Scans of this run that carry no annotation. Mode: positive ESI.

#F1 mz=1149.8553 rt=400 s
86.0969  51
91.9282  35
91.9343  25
184.0740  140
323.2257  225
341.2368  1000
342.2410  112
359.2477  337
360.2509  37
397.2629  108
415.2735  152
433.2394  43
663.5202  66
681.5396  77
755.5730  230
756.5695  72
791.5477  284
792.5538  93

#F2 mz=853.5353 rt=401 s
86.0971  24
131.0021  71
135.0308  26
149.0125  133
151.0757  31
154.9423  30
172.9536  27
184.0739  135
228.9685  194
246.9793  281
323.2263  84
341.2365  368
342.2433  50
359.2459  101
378.2886  30
399.2982  28
477.2179  55
495.2308  1000
495.3421  31
496.2349  136
513.2379  20
555.2868  23
853.5362  63

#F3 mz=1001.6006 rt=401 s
184.0739  52
203.1071  25
259.1694  113
260.1727  26
381.2979  30
643.2933  1000
644.2969  219

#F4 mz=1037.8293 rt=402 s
86.0972  89
91.9305  63
125.0005  53
184.0739  353
321.2101  225
323.2258  224
339.2213  458
340.2256  58
341.2367  1000
342.2413  120
357.2311  45
359.2475  337
360.2501  22
397.2646  34
415.2733  51
679.5193  991
680.5240  282
755.5731  59

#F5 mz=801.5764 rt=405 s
56.9657  23
131.0023  24
149.0124  28
184.0737  24
323.2255  281
324.2293  27
341.2369  1000
342.2400  115
359.2473  298
360.2514  36
397.2640  72
415.2744  76
443.2687  424
444.2721  59
663.5248  48
681.5330  36
755.5690  36

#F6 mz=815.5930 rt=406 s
86.0970  40
91.9316  40
184.0740  137
194.1545  47
323.2252  224
341.2369  1000
342.2405  107
359.2469  262
397.2649  62
415.2756  50
457.2844  533
458.2888  95
632.5001  31
663.5336  22

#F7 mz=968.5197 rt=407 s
86.0972  214
91.9298  60
125.0002  150
184.0738  1000
185.0772  70
203.1071  32
219.1027  31
259.1698  106
260.1733  58
932.5280  38
968.5223  110

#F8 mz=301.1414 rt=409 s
91.9274  65
91.9329  163
93.9871  30
98.1295  32
102.0920  78
106.0658  163
134.9971  40
164.9216  57
301.1425  1000

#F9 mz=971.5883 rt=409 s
86.0971  198
91.9322  111
125.0000  144
184.0739  1000
185.0775  35
186.0792  21
219.1747  70
301.1765  24
369.2052  38
567.1464  20
858.4408  26
859.4622  23
869.5096  35
897.5130  191
898.5118  125
915.5333  58
938.5887  30
939.5732  25
971.5829  302

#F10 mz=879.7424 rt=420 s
77.1102  24
86.0971  202
91.9272  41
91.9334  80
125.0003  123
136.0697  24
184.0739  1000
185.0777  106
465.9410  23
684.7815  29
736.8239  25

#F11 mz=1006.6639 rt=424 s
75.9068  33
83.0499  72
86.0972  212
91.9311  194
95.9208  33
101.1224  36
107.0497  331
121.8987  37
125.0005  147
149.0602  184
163.1117  433
184.0739  1000
185.0770  58
205.1228  54
219.1745  414
320.8397  44
321.1347  365
377.1952  175
396.1697  44
415.1755  222
469.1866  135
487.1983  60
599.3250  87
653.2584  76
709.3182  235
710.3279  49
765.3787  216
821.4449  83
822.4481  61
969.8535  44
1006.6673  73

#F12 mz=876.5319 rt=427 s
86.0973  199
91.9293  105
125.0001  104
184.0738  1000

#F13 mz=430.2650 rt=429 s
59.0612  132
85.0656  134
90.9770  42
91.9290  53
91.9343  31
95.1160  28
163.1122  48
165.0915  154
358.3090  1000
359.3105  209
394.2841  69
396.2991  33
430.2633  374

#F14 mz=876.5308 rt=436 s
86.0972  160
125.0001  114
184.0738  1000
185.0777  34

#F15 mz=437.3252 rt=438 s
59.0612  28
90.9777  25
91.9318  40
102.1283  1000
162.8435  25
429.9755  28
430.3239  33
437.3242  717

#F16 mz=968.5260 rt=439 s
71.0736  21
86.0971  223
91.9291  114
91.9352  24
125.0002  141
184.0738  1000
185.0771  44
968.5385  102

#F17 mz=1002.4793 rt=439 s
86.0972  323
91.9305  25
104.1076  24
112.9437  22
125.0001  146
156.0640  25
184.0738  1000
185.0777  32
198.0905  41
249.8996  20
259.1700  23
479.0806  23
520.0665  26
966.4645  29
1002.4706  352

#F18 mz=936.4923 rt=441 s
86.0972  237
125.0003  99
184.0738  1000
185.0772  63
900.5166  21
936.4883  142

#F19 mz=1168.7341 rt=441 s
91.9309  66
163.0392  75
184.0740  59
188.0844  45
203.1072  197
219.1022  102
219.1752  47
259.1696  1000
260.1742  96
703.2693  48
815.3942  24

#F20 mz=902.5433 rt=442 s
86.0973  161
91.9290  26
125.0001  123
184.0737  1000
902.5386  45

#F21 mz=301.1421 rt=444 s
91.9294  22
93.0583  22
102.0917  35
106.0658  110
161.8920  22
226.8222  19
301.1422  1000

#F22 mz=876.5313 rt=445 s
86.0972  176
125.0003  106
184.0738  1000
185.0771  27
876.5277  135

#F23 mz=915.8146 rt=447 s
86.0973  123
91.9286  202
91.9344  122
105.9390  50
184.0738  1000
203.1073  102
226.9296  58
259.1696  264
271.9193  62
616.4291  59
677.5881  60
749.4288  60

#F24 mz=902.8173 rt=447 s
86.0972  185
91.9318  35
125.0003  105
168.8833  20
184.0737  1000
185.0775  46
186.9533  23
209.7539  23
715.7949  27

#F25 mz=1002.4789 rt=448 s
71.0738  27
86.0973  263
91.9319  21
125.0003  160
184.0738  1000
185.0772  26
198.0897  78
669.0038  20
852.6872  23
926.8789  22
1002.4746  345

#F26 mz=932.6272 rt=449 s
86.0972  20
91.9301  124
184.0741  162
203.1067  191
259.1696  1000
259.1973  28
260.1724  102

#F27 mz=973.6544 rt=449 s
71.0739  21
86.0972  269
91.9293  21
125.0002  129
184.0737  1000
185.0769  48

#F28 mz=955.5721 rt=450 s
86.0972  214
91.9272  104
91.9336  180
125.0003  155
184.0739  974
439.2981  32
439.9305  34
508.7077  32
521.2073  32
538.9454  36
551.4841  38
955.5716  1000

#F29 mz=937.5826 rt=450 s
86.0971  222
91.9325  55
125.0005  112
163.1120  23
184.0738  1000
185.0775  33
219.1747  63
259.1699  78
937.5843  471

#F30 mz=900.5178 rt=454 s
80.9488  49
86.0971  217
91.9310  77
125.0003  121
146.9814  49
184.0740  1000
501.3500  60
571.2495  55
643.4885  95
656.5887  65
859.9558  62
900.5139  341

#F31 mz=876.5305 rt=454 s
86.0972  195
125.0003  105
184.0738  1000
185.0774  36
876.5298  133

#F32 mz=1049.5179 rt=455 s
86.0970  109
91.9314  95
125.0004  45
132.9053  1000
184.0737  342
1049.5153  166

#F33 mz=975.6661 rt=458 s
86.0970  275
91.9319  112
125.0004  127
129.1463  25
184.0738  1000
185.0774  35
327.4011  28
333.2615  26
459.2514  25
895.4888  30
975.6572  115

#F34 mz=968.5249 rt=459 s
86.0972  259
91.9309  86
125.0002  164
184.0738  1000
185.0771  64
259.1704  107
968.5223  107

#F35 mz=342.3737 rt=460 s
58.0661  231
62.0609  35
71.0863  23
85.1017  21
91.9315  128
147.0967  21
283.2642  66
301.1414  1000
302.1448  237
342.3734  449

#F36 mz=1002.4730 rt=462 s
71.0737  30
84.9120  279
86.0971  316
86.9094  75
91.9321  26
104.1081  23
124.9999  165
153.1279  20
160.2043  22
165.9920  20
168.0904  22
184.0737  1000
185.0773  39
214.0065  21
696.1960  21
1002.4822  277

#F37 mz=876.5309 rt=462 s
86.0972  194
125.0003  99
184.0738  1000
185.0770  27
876.5273  131

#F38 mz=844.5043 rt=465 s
59.0612  25
85.9820  22
86.0972  204
91.9282  39
91.9332  55
112.0520  23
125.0006  117
184.0737  1000
194.2343  30
459.7457  26
472.3873  26
507.0934  26
519.4649  24
844.5012  59

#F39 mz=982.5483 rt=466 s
71.0737  24
86.0972  203
104.1081  22
125.0003  118
184.0738  1000
185.0789  20
259.1697  24
982.5521  106

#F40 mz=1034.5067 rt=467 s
86.0973  251
91.9296  73
125.0004  149
184.0739  1000
185.0774  71
1034.5035  197

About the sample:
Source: Homo sapiens
Acquired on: Q-Exactive
Preparation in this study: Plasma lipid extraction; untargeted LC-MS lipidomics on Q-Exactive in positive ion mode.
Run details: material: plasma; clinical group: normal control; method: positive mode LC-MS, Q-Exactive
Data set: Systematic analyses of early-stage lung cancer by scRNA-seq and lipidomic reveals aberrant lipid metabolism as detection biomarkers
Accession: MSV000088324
